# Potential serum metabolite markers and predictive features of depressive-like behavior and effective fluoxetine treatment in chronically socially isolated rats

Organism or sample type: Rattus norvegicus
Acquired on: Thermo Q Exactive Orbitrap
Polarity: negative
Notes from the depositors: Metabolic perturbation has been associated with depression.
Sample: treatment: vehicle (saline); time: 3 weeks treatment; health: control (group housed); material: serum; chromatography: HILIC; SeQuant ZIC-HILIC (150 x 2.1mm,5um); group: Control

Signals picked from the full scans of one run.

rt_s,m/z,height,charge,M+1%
740,153.032,9.4e3,-,-
740,224.050,8.0e3,-,-
744,387.114,2.0e5,-,-
744,128.961,1.2e5,-,-
744,289.987,4.6e4,-,-
747,132.869,2.7e5,-,-
747,316.948,6.9e4,-,-
747,203.018,4.5e4,-,-
747,384.935,4.2e4,-,-
747,452.923,2.7e4,-,-
747,225.056,2.2e4,-,-
747,277.054,1.7e4,-,-
747,221.031,1.5e4,-,-
747,303.233,1.0e4,-,-
747,177.013,8.6e3,-,-
747,124.016,8.3e3,-,-
750,162.078,2.8e5,-,-
750,201.039,2.0e5,1,6
750,129.977,9.6e4,-,-
750,225.000,4.8e4,-,-
750,146.984,3.5e4,-,-
750,230.065,3.1e4,-,-
750,292.986,2.4e4,-,-
750,178.881,1.9e4,-,-
750,375.102,1.7e4,-,-
750,158.016,1.6e4,-,-
750,178.045,1.3e4,-,-
750,306.919,1.0e4,-,-
750,156.006,8.1e3,-,-
754,174.003,2.7e5,-,-
754,227.104,2.0e5,-,-
754,269.088,1.9e5,-,-
754,307.115,1.6e5,1,10
754,155.875,7.7e4,-,-
754,308.099,7.2e4,-,-
754,140.987,5.3e4,-,-
754,172.959,4.9e4,-,-
754,247.044,4.5e4,-,-
754,281.107,3.3e4,-,-
754,307.065,2.6e4,-,-
